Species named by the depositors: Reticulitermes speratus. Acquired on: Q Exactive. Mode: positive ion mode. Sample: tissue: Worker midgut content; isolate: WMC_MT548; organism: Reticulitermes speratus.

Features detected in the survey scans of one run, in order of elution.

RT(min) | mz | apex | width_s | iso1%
25.93 | 285.9688 | 6.1e4 | 14 | -
25.93 | 266.9381 | 5.1e4 | 15 | -
25.93 | 276.1210 | 4.7e4 | 8 | -
25.93 | 378.9780 | 4.5e4 | 33 | -
25.93 | 373.9007 | 4.0e4 | 15 | -
25.93 | 223.9885 | 3.8e4 | 22 | -
25.97 | 438.2669 | 7.8e4 | 12 | -
25.97 | 371.3156 | 4.5e4 | 65 | -
26.03 | 241.1223 | 2.9e4 | 7 | -
26.03 | 400.3784 | 2.6e4 | 43 | -
26.06 | 357.9272 | 4.1e4 | 9 | -
26.09 | 392.9940 | 3.3e4 | 7 | -
26.09 | 288.9930 | 2.5e4 | 10 | -
26.12 | 458.2749 | 1.2e5 | 25 | -
26.12 | 510.3275 | 2.5e4 | 25 | -
26.15 | 459.2695 | 2.9e4 | 11 | -
26.15 | 365.8664 | 2.7e4 | 50 | -
26.15 | 512.3311 | 2.5e4 | 17 | -
26.18 | 816.5752 | 2.5e4 | 15 | -
26.20 | 464.3735 | 5.8e4 | 27 | 34
26.20 | 350.8919 | 3.1e4 | 17 | -
26.22 | 614.4839 | 3.2e4 | 50 | -
26.25 | 312.3260 | 2.9e4 | 13 | -
26.28 | 242.0349 | 5.2e4 | 31 | -
26.28 | 532.4341 | 3.4e4 | 13 | -
26.31 | 492.4413 | 1.7e5 | 11 | 29
26.31 | 304.3067 | 2.4e4 | 29 | -
26.34 | 256.2633 | 2.3e4 | 29 | -
26.37 | 290.9126 | 4.6e4 | 203 | -
26.37 | 222.1700 | 2.7e4 | 24 | -
26.43 | 687.2018 | 2.6e4 | 66 | -
26.43 | 264.9760 | 2.5e4 | 59 | -
26.46 | 323.9570 | 3.0e4 | 18 | -
26.46 | 361.9128 | 2.6e4 | 45 | -
26.46 | 304.1930 | 2.4e4 | 10 | -
26.50 | 240.9302 | 2.7e4 | 52 | -
26.50 | 320.2068 | 2.3e4 | 176 | -
26.55 | 794.3246 | 2.9e4 | 57 | -
26.55 | 264.9606 | 2.8e4 | 11 | -
26.57 | 304.2666 | 6.1e4 | 38 | -
